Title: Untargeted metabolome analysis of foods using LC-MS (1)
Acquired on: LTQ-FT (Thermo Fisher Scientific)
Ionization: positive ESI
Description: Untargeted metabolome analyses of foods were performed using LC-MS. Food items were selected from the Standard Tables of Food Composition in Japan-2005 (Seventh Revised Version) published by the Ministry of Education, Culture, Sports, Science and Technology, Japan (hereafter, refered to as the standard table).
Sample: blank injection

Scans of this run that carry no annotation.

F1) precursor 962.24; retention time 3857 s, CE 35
major [above 30% of base peak]: 706.57	256.72

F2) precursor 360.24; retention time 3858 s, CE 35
major [above 30% of base peak]: 351.46	343.39	342.04	325.00	323.20	310.31	296.98	289.42
moderate [10-30%]: 329.07	281.26

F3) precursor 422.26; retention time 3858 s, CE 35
major [above 30% of base peak]: 405.37	164.90
moderate [10-30%]: 391.13	386.32	333.34	330.19	257.39	253.28	239.00	136.38

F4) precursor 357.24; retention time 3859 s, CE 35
major [above 30% of base peak]: 341.29
moderate [10-30%]: 323.24	247.14
minor [below 10%]: 328.18	324.10	310.35	296.98	255.19	233.29	210.89

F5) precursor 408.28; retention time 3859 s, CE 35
major [above 30% of base peak]: 391.31	390.50	372.77	267.09
moderate [10-30%]: 362.49	341.40	285.06	257.25	237.48	198.00

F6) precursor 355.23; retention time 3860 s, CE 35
major [above 30% of base peak]: 337.16	313.92
minor [below 10%]: 337.86	331.66	319.32	261.42	211.31	209.19	170.98	141.10

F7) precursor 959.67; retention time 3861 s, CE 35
major [above 30% of base peak]: 941.01	763.02

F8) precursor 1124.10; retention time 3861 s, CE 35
major [above 30% of base peak]: 1114.35	1100.86

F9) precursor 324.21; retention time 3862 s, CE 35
major [above 30% of base peak]: 268.14

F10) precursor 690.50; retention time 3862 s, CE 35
major [above 30% of base peak]: 673.22	552.29

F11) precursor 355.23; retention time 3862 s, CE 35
major [above 30% of base peak]: 337.21	313.98
moderate [10-30%]: 331.92	295.25
minor [below 10%]: 327.13	261.31	255.28	251.23	225.29	221.19

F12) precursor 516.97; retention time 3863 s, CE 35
major [above 30% of base peak]: 499.51	496.82	482.72	374.38	295.38	267.19	241.16	209.01
moderate [10-30%]: 498.24	490.31

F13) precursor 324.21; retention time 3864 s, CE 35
major [above 30% of base peak]: 268.15

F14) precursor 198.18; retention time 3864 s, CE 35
major [above 30% of base peak]: 156.78	128.06	114.14	97.04	82.54
moderate [10-30%]: 198.36	181.26	177.12	100.04	92.88

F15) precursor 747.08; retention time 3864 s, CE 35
major [above 30% of base peak]: 728.78	621.98	415.14	351.20

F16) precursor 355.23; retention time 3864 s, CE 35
major [above 30% of base peak]: 337.18
moderate [10-30%]: 327.38	313.93	189.23
minor [below 10%]: 313.25	309.46	261.38	254.98	162.99	95.54

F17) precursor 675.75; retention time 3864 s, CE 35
major [above 30% of base peak]: 657.75	617.03	247.80
moderate [10-30%]: 657.04

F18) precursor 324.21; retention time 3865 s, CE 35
major [above 30% of base peak]: 268.23

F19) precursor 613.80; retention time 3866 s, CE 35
major [above 30% of base peak]: 596.10	595.37	541.20	539.26	528.50
moderate [10-30%]: 585.08	577.71	503.76

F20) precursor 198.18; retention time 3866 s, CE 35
major [above 30% of base peak]: 156.72	120.92	111.04	97.05	92.87	83.02	80.81
moderate [10-30%]: 170.17	138.90	125.01

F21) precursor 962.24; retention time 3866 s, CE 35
major [above 30% of base peak]: 647.93

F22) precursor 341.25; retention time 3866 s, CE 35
major [above 30% of base peak]: 323.21
minor [below 10%]: 324.47	300.14	261.16	247.11	227.23	219.25	191.24	176.97	161.14

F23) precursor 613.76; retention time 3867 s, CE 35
major [above 30% of base peak]: 598.35	595.44	582.54	577.42	538.25	498.10	411.15	397.15	345.47
moderate [10-30%]: 583.16

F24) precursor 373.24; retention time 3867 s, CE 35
major [above 30% of base peak]: 355.13	331.61
moderate [10-30%]: 281.51	264.97	205.19
minor [below 10%]: 357.12	355.82	354.06	301.34	145.13

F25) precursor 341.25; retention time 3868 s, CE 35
major [above 30% of base peak]: 323.27
moderate [10-30%]: 305.18
minor [below 10%]: 313.28	253.29	218.04	212.00	210.75	159.01	146.95	121.02

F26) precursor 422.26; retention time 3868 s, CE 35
major [above 30% of base peak]: 404.47	387.30	359.36	355.44	337.53	285.30	265.26	172.34
moderate [10-30%]: 197.01	161.13

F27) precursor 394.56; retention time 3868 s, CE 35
major [above 30% of base peak]: 377.36	360.48	349.34	345.01	262.76	248.13
moderate [10-30%]: 293.20	249.34	229.67	113.12

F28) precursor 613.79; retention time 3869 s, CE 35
major [above 30% of base peak]: 609.34	595.30	577.42	371.35	307.21
moderate [10-30%]: 587.16	582.05

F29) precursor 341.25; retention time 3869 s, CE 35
major [above 30% of base peak]: 323.23
minor [below 10%]: 193.27	154.98

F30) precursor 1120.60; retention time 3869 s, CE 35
major [above 30% of base peak]: 932.77	324.04
moderate [10-30%]: 852.53

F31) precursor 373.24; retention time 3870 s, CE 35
major [above 30% of base peak]: 364.38	355.22
moderate [10-30%]: 305.52	297.70	281.16	273.31	265.34	243.01	211.82	195.04

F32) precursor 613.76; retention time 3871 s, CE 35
major [above 30% of base peak]: 613.62	575.40	382.54

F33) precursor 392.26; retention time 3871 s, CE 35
major [above 30% of base peak]: 375.24	374.58	343.07	278.87	149.95	148.91
moderate [10-30%]: 338.26	183.03	179.11	139.12

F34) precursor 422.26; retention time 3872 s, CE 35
major [above 30% of base peak]: 405.00	404.15	387.10	355.06	343.53	337.32	311.95	309.44	279.16	238.32

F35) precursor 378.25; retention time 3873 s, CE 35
major [above 30% of base peak]: 360.55	288.73	223.18	207.02	179.26	167.07	165.06	156.99	155.17	151.07

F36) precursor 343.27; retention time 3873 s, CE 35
major [above 30% of base peak]: 325.24
minor [below 10%]: 308.33	301.21	193.22

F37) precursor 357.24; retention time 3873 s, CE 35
major [above 30% of base peak]: 339.32
minor [below 10%]: 321.28	315.69

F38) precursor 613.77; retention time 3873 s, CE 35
major [above 30% of base peak]: 577.05	511.17	436.66	310.85

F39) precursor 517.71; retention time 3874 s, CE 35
major [above 30% of base peak]: 499.99	499.35	473.12	347.33	311.15	298.18	285.03
moderate [10-30%]: 459.58	329.04	197.20

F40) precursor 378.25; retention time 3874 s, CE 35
major [above 30% of base peak]: 360.99	360.12	342.22	291.14	228.92	209.57	179.09	139.07	128.85	117.35

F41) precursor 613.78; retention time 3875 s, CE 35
major [above 30% of base peak]: 595.42	535.72	478.80	348.96	339.11
moderate [10-30%]: 553.69	493.49	481.86	420.35
minor [below 10%]: 490.62

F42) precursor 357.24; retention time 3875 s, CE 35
major [above 30% of base peak]: 339.32
moderate [10-30%]: 321.32
minor [below 10%]: 311.30	299.07

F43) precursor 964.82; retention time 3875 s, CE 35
major [above 30% of base peak]: 914.27	628.09	342.20

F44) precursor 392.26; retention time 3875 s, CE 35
major [above 30% of base peak]: 375.11	360.99	343.24	279.98	279.23	260.33	163.07	150.11	148.87	134.91

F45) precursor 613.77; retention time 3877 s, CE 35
major [above 30% of base peak]: 596.17	585.46	455.39	436.39	317.40	310.63	309.01	300.20
moderate [10-30%]: 567.75	515.22

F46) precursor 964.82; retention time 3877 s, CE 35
major [above 30% of base peak]: 724.25

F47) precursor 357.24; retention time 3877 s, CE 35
major [above 30% of base peak]: 339.21
minor [below 10%]: 348.98	321.31	282.95	163.56

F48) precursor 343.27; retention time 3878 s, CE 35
major [above 30% of base peak]: 325.27
minor [below 10%]: 308.22	307.50	303.02	301.97	136.02

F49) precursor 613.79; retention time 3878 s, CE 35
major [above 30% of base peak]: 594.52	557.59
moderate [10-30%]: 596.37	595.40	589.69	459.19	409.37	331.38	279.14	202.69

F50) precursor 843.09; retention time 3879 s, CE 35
major [above 30% of base peak]: 819.76	797.56

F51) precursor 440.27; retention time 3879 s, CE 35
major [above 30% of base peak]: 423.12	422.24	421.32	344.32	343.47	278.78	253.32	231.80	221.13	220.09

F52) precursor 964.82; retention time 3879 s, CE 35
major [above 30% of base peak]: 909.03

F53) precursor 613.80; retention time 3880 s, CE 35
major [above 30% of base peak]: 596.32	574.25	570.56	500.25	397.21
moderate [10-30%]: 578.55	465.49	455.62	288.89	247.20

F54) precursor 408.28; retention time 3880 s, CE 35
major [above 30% of base peak]: 390.60
moderate [10-30%]: 367.27	323.14	321.19	313.38	270.95
minor [below 10%]: 391.43	311.38	260.10	156.64

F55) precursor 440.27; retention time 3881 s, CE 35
major [above 30% of base peak]: 423.29	422.34	397.41	345.85
moderate [10-30%]: 404.74	394.16	387.58	382.79	372.79	259.32

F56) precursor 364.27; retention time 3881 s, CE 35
major [above 30% of base peak]: 347.11	346.20	333.12	328.59	301.39	239.24	222.91	219.11	139.07
moderate [10-30%]: 336.24

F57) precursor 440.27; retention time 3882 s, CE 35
major [above 30% of base peak]: 422.47	408.80	395.12	391.27	369.64	310.14	238.99	229.31	175.14	138.97

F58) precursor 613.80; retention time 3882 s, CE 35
major [above 30% of base peak]: 595.77	593.31	554.86	540.11	333.20	288.35
moderate [10-30%]: 597.65	447.52	352.02	236.39

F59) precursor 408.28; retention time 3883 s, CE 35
major [above 30% of base peak]: 391.36	367.05	363.19	313.81
moderate [10-30%]: 373.23	355.01	344.59	299.39	191.01	169.23

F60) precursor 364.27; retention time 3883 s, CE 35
major [above 30% of base peak]: 346.48	341.01
moderate [10-30%]: 345.50	328.96	237.21	229.08	212.86	193.08	149.33	119.13
